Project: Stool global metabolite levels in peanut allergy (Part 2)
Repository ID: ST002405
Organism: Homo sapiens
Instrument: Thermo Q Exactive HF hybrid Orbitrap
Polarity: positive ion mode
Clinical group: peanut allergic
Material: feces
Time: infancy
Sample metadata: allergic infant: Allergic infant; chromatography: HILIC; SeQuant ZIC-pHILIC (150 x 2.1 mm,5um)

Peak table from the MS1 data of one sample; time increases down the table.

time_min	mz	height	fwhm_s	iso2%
16.21	162.0766	1.6e5	29	-
16.23	164.0672	8.6e5	55	-
16.23	86.0971	3.8e5	30	-
16.23	219.1711	1.8e5	16	-
16.23	171.1497	1.5e5	48	-
16.23	137.9845	1.5e5	30	-
16.25	265.1125	5.4e5	42	-
16.25	171.1133	3.5e5	33	-
16.25	234.0780	3.3e5	33	-
16.25	103.1236	2.3e5	42	-
16.28	219.1695	1.7e5	20	-
16.28	81.0535	1.5e5	72	-
16.30	163.1333	3.1e5	69	-
16.30	130.0868	1.4e5	22	-
16.30	121.0887	1.3e5	8	-
16.32	213.0994	2.1e5	40	-
16.32	180.0868	1.9e5	14	-
16.36	138.1199	1.5e5	5	-
16.38	887.8035	1.4e5	20	-
16.40	138.0618	3.0e5	6	-
16.40	121.0408	2.8e5	6	-
16.42	265.1108	4.6e5	47	-
16.44	204.1538	3.4e5	18	-
16.47	118.0656	7.6e5	9	-
16.47	121.0895	4.2e5	11	-
16.49	138.1207	5.1e5	12	-
16.49	180.0870	2.2e5	26	-
16.49	146.9808	2.1e5	38	-
16.49	162.0766	1.4e5	13	-
16.51	238.1557	6.2e5	18	-
16.51	121.0891	4.8e5	7	-
16.51	223.1448	4.3e5	25	-
16.51	122.0815	2.9e5	28	-
16.53	223.1434	4.1e5	21	-
16.53	171.1133	2.2e5	14	-
16.55	238.1541	4.8e5	23	-
16.58	121.0895	6.2e5	7	-
16.58	86.0971	2.8e5	6	-
16.60	138.1204	6.6e5	15	-
16.60	138.0618	6.3e5	8	-
16.60	121.0407	6.1e5	8	-
16.60	137.9846	1.5e5	12	-
16.62	123.0716	1.7e5	11	-
16.62	274.2138	1.6e5	21	-
16.64	138.1214	6.2e5	5	-
16.64	121.0896	5.8e5	6	-
16.64	162.0765	1.4e5	17	-
16.64	168.9465	1.3e5	45	-
16.66	171.1496	1.6e5	11	-
16.66	354.2868	1.2e5	5	-
16.68	138.0621	8.2e5	6	-
16.68	274.2111	1.9e5	20	-
16.71	121.0408	7.5e5	9	-
16.71	132.1216	2.8e5	9	-
16.71	122.0815	1.6e5	10	-
16.71	166.0868	1.6e5	16	-
16.73	121.0892	9.1e5	5	8
16.73	97.9920	3.7e5	99	-
16.73	218.1509	2.0e5	21	-
16.73	122.0068	1.5e5	21	-
16.79	138.0633	6.3e5	7	-
16.79	121.0420	5.9e5	7	-
16.79	171.1133	2.3e5	12	-
16.79	86.0971	2.2e5	40	-
16.79	218.1490	1.9e5	24	-
16.81	349.1776	6.0e5	56	-
16.81	178.1081	1.8e5	14	-
16.81	146.0816	1.7e5	37	-
16.81	166.0869	1.6e5	11	-
16.81	130.0868	1.5e5	16	-
16.81	162.0765	1.4e5	33	-
16.81	214.0917	1.3e5	69	-
16.84	147.1131	4.9e5	23	-
16.84	88.0763	2.1e5	31	-
16.84	121.0511	1.9e5	29	-
16.86	138.1222	5.3e5	6	-
16.86	119.0690	1.4e5	19	-
16.86	125.0380	1.3e5	15	-
16.88	121.0885	7.4e5	14	-
16.88	117.1027	6.5e5	23	-
16.88	93.0705	6.0e5	23	-
16.88	298.1884	6.0e5	22	-
16.88	349.1806	4.3e5	60	-
16.88	152.0920	3.2e5	13	-
16.88	183.1052	2.7e5	5	-
16.88	180.0872	2.4e5	25	-
16.88	122.0067	1.8e5	12	-
16.90	121.3824	1.6e5	22	-
16.94	138.4779	1.7e5	35	-
16.94	77.0390	1.4e5	13	-
16.96	204.0854	1.9e5	34	-
16.96	130.0867	1.6e5	15	-
16.98	298.1860	5.8e5	22	-
16.98	180.0871	1.9e5	11	-
16.98	121.1131	1.5e5	18	-
17.00	140.0981	5.9e5	39	-
17.00	144.0811	5.1e5	47	-
17.00	140.0959	3.6e5	45	-
17.00	102.0918	2.5e5	11	-
17.00	166.1078	1.9e5	14	-
17.00	138.1500	1.6e5	29	-
17.00	215.6538	1.4e5	14	-
17.02	171.1132	2.0e5	9	-
17.05	139.0890	4.5e5	55	-
17.05	123.0718	4.2e5	27	-
17.05	150.0554	3.6e5	16	-
17.05	137.7066	2.2e5	20	-
17.05	138.1081	2.0e5	24	-
17.05	120.7491	1.9e5	9	-
17.05	121.0785	1.8e5	53	-
17.05	138.4781	1.8e5	8	-
17.05	162.0916	1.7e5	16	-
17.05	121.3824	1.7e5	9	-
17.05	215.6558	1.4e5	11	-
17.07	93.0705	5.8e5	20	-
17.07	167.1181	5.7e5	5	-
17.07	95.0498	1.8e5	31	-
17.07	168.9466	1.3e5	19	-
17.09	204.0833	1.4e5	16	-
17.09	169.0975	1.3e5	20	-
17.09	121.0173	1.3e5	39	-
17.11	151.6259	2.2e5	21	-
17.11	161.1288	1.6e5	11	-
17.13	123.0719	3.6e5	22	-
17.13	88.0764	1.9e5	42	-
17.13	124.0417	1.3e5	46	-
17.15	121.0516	1.7e5	6	-
17.15	138.0746	1.6e5	9	-
17.15	189.1125	1.4e5	10	-
17.17	119.0692	1.3e5	7	-
17.19	102.0920	5.2e5	27	-
17.19	189.2068	2.4e5	10	-
17.21	121.0416	9.1e5	7	-
17.21	152.0923	4.1e5	29	-
17.21	144.6181	2.3e5	16	-
17.21	168.9466	1.4e5	11	-
17.21	169.0980	1.2e5	22	-
17.23	138.0629	9.2e5	9	-
17.23	165.1321	2.8e5	12	-
17.23	209.1296	1.5e5	18	-
17.25	138.1202	8.8e5	5	-
17.25	130.0868	2.7e5	25	-
17.25	189.1131	2.3e5	15	-
17.25	122.0068	1.6e5	9	-
17.25	137.9846	1.5e5	36	-
17.25	138.0334	1.3e5	38	-
17.25	190.1567	1.3e5	18	-
17.27	121.0884	3.1e5	7	-
17.29	162.0765	1.3e5	27	-
17.31	239.1394	6.5e5	17	-
17.31	150.0555	4.3e5	30	-
17.31	322.0755	1.9e5	15	-
17.31	177.1234	1.4e5	9	-
17.34	171.1498	1.6e5	25	-
17.38	121.0411	7.7e5	5	-
17.38	121.0520	1.4e5	10	-
17.38	84.0815	1.3e5	26	-
17.38	137.9847	1.3e5	7	-
17.38	121.0801	1.2e5	8	-
17.42	138.1221	4.3e5	10	-
17.44	121.0411	6.6e5	11	-
17.44	239.1401	4.8e5	10	-
17.44	74.0972	2.7e5	13	-
17.44	145.1341	1.7e5	55	-
17.46	121.0898	4.4e5	15	-
17.46	86.0971	2.5e5	6	-
17.46	177.1242	1.6e5	19	-
17.50	121.0893	7.4e5	35	-
17.50	72.0816	3.9e5	31	-
17.50	171.1133	2.4e5	30	-
17.50	134.1010	1.3e5	5	-
17.54	138.0626	5.7e5	9	-
17.54	121.0415	4.7e5	9	-
17.54	146.9809	2.0e5	63	-
17.54	171.1498	1.6e5	19	-
17.56	254.1622	3.1e5	30	-
17.61	138.1209	4.9e5	11	-
17.61	121.0419	3.2e5	5	-
17.61	254.1600	3.2e5	39	-
17.61	115.0872	1.7e5	20	-
17.61	357.2264	1.4e5	26	-
17.63	138.0616	3.2e5	5	-
17.63	357.2227	2.0e5	21	-
17.65	191.1395	3.0e5	19	-
17.67	74.0972	2.8e5	74	-
17.67	146.1180	1.3e5	9	-
17.69	121.0423	1.4e5	7	-
17.71	146.0817	3.0e5	5	-
17.73	121.0890	3.1e5	6	-
17.75	104.0906	1.3e5	23	-
17.77	138.1215	2.8e5	9	-
17.79	353.2167	1.8e5	20	-
17.81	138.0628	2.5e5	6	-
17.81	121.0418	2.3e5	6	-
17.83	353.2203	1.4e5	18	-
17.88	138.1206	2.8e5	24	-
17.90	181.1341	3.3e5	21	-
17.90	171.1134	2.2e5	43	-
17.90	121.0894	2.1e5	7	-
17.93	168.9466	1.6e5	27	-
17.97	121.0409	1.6e5	12	-
17.97	121.0889	1.5e5	5	-
17.99	146.1180	4.3e5	5	-
18.05	163.1333	4.9e5	39	-
18.05	152.1286	4.4e5	43	-
18.08	144.9825	7.6e5	77	-
18.08	104.0712	7.4e5	47	-
18.08	173.1402	6.5e5	21	-
18.08	97.9920	4.8e5	122	-
18.08	90.0557	3.7e5	64	-
18.08	168.9465	2.1e5	24	-
18.08	234.0784	1.5e5	53	-
18.08	213.0995	1.4e5	61	-
18.10	246.1818	4.1e5	20	-
18.17	103.1236	4.1e5	41	-
18.17	74.0609	1.4e5	76	-
18.19	90.0921	6.4e5	28	-
18.28	137.9846	2.4e5	38	-
18.28	122.0069	1.6e5	68	-
18.34	146.1180	3.1e5	12	-
18.34	146.9809	2.3e5	51	-
18.34	252.1354	1.6e5	15	-
18.36	112.0659	2.9e5	6	-
18.39	112.1087	3.5e5	4	-
18.39	168.9465	1.6e5	26	-
18.39	252.1331	1.5e5	17	-
18.41	112.0667	2.9e5	6	-
18.41	120.9729	1.6e5	27	-
18.43	171.1134	1.3e5	25	-
18.45	112.1087	4.6e5	8	-
18.45	137.9845	1.6e5	19	-
18.52	146.1181	1.6e5	6	-
18.56	112.0666	6.3e5	5	-
18.58	112.1087	8.6e5	14	-
18.58	146.9810	1.5e5	16	-
18.60	200.0903	1.5e5	29	-
18.60	303.1535	1.5e5	17	-
18.62	112.0659	8.7e5	6	-
18.62	128.1075	8.2e5	31	-
18.62	112.1083	6.7e5	6	-
18.62	139.0952	2.4e5	5	-
18.62	134.0694	1.4e5	10	-
18.66	152.1286	2.0e5	19	-
18.66	112.0751	1.6e5	13	-
18.72	76.0765	1.6e5	31	-
18.74	120.9729	1.7e5	20	-
18.74	131.1184	1.6e5	23	-
18.74	139.0952	1.4e5	11	-
18.76	137.9844	1.5e5	7	-
18.78	112.0663	8.9e5	13	-
18.78	163.1336	2.7e5	17	-
18.78	152.1288	1.9e5	11	-
18.80	134.0695	2.3e5	12	-
18.80	168.9467	1.5e5	17	-
18.82	114.0941	1.6e5	48	-
18.82	122.0688	1.3e5	11	-
18.87	112.3700	1.6e5	25	-
18.93	112.1096	5.2e5	10	-
18.93	112.1302	1.3e5	27	-
18.95	130.0868	1.8e5	14	-
18.95	112.0750	1.4e5	14	-
18.95	137.9844	1.3e5	16	-
18.97	112.0995	1.8e5	49	-
18.99	112.0658	9.2e5	6	-
18.99	111.8058	1.7e5	6	-
18.99	122.0069	1.3e5	17	-
19.01	255.0987	2.0e5	26	-
19.01	134.0695	1.4e5	19	-
19.03	112.0752	1.6e5	22	-
19.03	112.0446	1.3e5	23	-
19.07	144.9827	3.2e5	14	-
19.07	128.1076	1.7e5	7	-
19.09	112.0659	9.2e5	27	-
19.14	112.0666	7.3e5	6	-
19.16	131.1185	1.5e5	20	-
19.18	112.1086	9.1e5	10	-
19.20	128.0824	3.1e5	23	-
19.20	171.1134	1.3e5	20	-
19.22	112.1094	7.3e5	6	-
19.22	112.0649	1.9e5	8	-
19.22	99.0924	1.7e5	26	-
19.22	167.0821	1.5e5	10	-
19.24	191.0773	3.7e5	27	-
19.24	147.1455	1.9e5	8	-
19.26	112.1086	8.2e5	9	-
19.26	255.0962	1.9e5	34	-
19.28	191.1030	5.2e5	20	-
19.30	163.1334	2.3e5	37	-
19.30	319.1627	2.1e5	24	-
19.30	132.1405	1.4e5	9	-
19.33	191.0762	2.8e5	22	-
19.33	152.1286	2.3e5	27	-
19.35	98.0607	5.9e5	20	-
19.35	171.1499	1.5e5	43	-
19.37	112.1094	6.4e5	5	-
19.37	319.1598	2.8e5	22	-
19.37	131.1185	1.4e5	15	-
19.39	146.9809	1.7e5	46	-
19.44	112.0666	5.1e5	7	-
19.44	147.0815	1.3e5	13	-
19.46	112.1090	6.5e5	9	-
19.48	99.0924	1.8e5	24	-
19.50	112.0661	6.3e5	13	-
19.52	191.1035	2.5e5	9	-
19.58	112.0665	5.1e5	5	-
19.58	102.0920	3.0e5	33	-
19.58	152.1286	2.7e5	25	-
19.64	112.0667	4.2e5	8	-
19.69	128.0711	2.5e5	42	-
19.69	122.0068	1.6e5	25	-
19.69	131.1184	1.3e5	26	-
19.71	168.9466	1.3e5	19	-
19.73	112.0660	5.1e5	9	-
19.77	137.9843	1.9e5	26	-
19.77	171.1497	1.3e5	14	-
19.79	74.0972	2.3e5	93	-
19.81	112.0666	2.6e5	4	-
19.83	113.0846	7.6e5	16	-
19.83	152.1286	3.3e5	18	-
19.83	120.9729	1.6e5	34	-
19.85	162.1130	3.8e5	20	-
19.87	168.9467	1.6e5	11	-
19.92	112.0663	4.3e5	6	-
19.92	112.1098	2.7e5	5	-
19.96	147.1132	8.3e5	9	-
19.96	112.1087	4.1e5	6	-
19.96	137.9844	2.0e5	11	-
19.98	156.0773	1.8e5	12	-
19.98	168.9464	1.4e5	9	-
19.98	146.9808	1.3e5	9	-
20.02	112.0672	1.9e5	6	12
20.08	112.0659	3.9e5	7	-
20.08	122.0068	1.5e5	37	-
20.12	112.1094	3.1e5	6	-
20.12	168.9466	1.9e5	11	-
20.16	122.0068	1.7e5	11	-
20.19	112.0664	3.7e5	5	-
20.23	112.1090	3.9e5	14	-
20.23	146.9809	1.8e5	26	-
20.25	156.0773	2.0e5	15	-
20.25	180.0451	1.3e5	44	-
20.27	112.0656	3.6e5	9	-
20.27	137.9844	2.2e5	34	-
20.27	112.1082	2.0e5	6	-
20.27	168.9466	1.8e5	6	-
20.33	112.1092	1.7e5	6	-
20.35	112.0661	3.6e5	24	-
20.37	156.0773	1.6e5	18	-
20.40	175.1612	1.3e5	29	-
20.42	176.1166	1.6e5	24	-
20.44	186.9446	1.3e5	15	-
20.46	128.1075	3.6e5	41	-
20.48	171.1133	1.5e5	21	-
20.50	112.0655	2.8e5	9	-
20.52	112.1086	3.2e5	8	-
20.52	156.0773	1.4e5	18	-
20.54	146.9808	1.6e5	16	-
20.56	120.9728	1.4e5	26	-
20.59	72.0816	1.4e5	36	-
20.61	112.1092	3.1e5	5	-
20.63	112.0663	2.9e5	9	-
20.63	171.1498	1.9e5	58	-
20.63	130.0980	1.7e5	35	-
20.63	147.1134	1.3e5	26	-
20.63	171.1133	1.3e5	13	-
20.65	112.1085	2.5e5	8	-
20.65	186.9444	1.3e5	19	-
20.72	112.1094	2.5e5	5	-
20.78	176.1229	2.3e5	9	-
20.80	112.1087	2.6e5	8	-
20.80	168.9465	2.1e5	41	-
20.80	171.1133	1.3e5	17	-
20.82	90.0557	2.5e5	482	-
20.84	112.0657	2.6e5	5	-
20.86	156.0774	1.2e5	22	-
20.88	112.0660	2.6e5	13	-
20.95	112.1087	2.5e5	11	-
20.97	112.0663	2.3e5	6	-
20.99	152.1286	3.8e5	32	-
21.03	112.1096	2.1e5	6	-
21.10	112.1091	2.4e5	20	-
21.10	180.0450	1.4e5	10	-
21.16	112.0659	2.4e5	11	-
21.16	171.1496	2.0e5	40	-
21.16	185.1279	1.8e5	8	-
21.16	186.9447	1.3e5	28	-
21.24	112.0660	2.0e5	4	-
21.29	152.1287	2.7e5	9	-
21.33	112.1091	2.0e5	30	-
21.37	112.0655	1.7e5	5	-
21.37	112.1084	1.5e5	6	-
21.43	88.0764	1.7e5	141	-
21.43	202.9223	1.4e5	123	-
21.43	186.9445	1.3e5	18	-
21.46	112.0662	1.8e5	10	-
21.48	146.9808	2.2e5	40	-
21.52	112.1082	1.3e5	5	-
21.58	137.9843	3.1e5	116	-
21.65	112.0661	1.8e5	12	-
21.76	112.1086	1.7e5	12	-
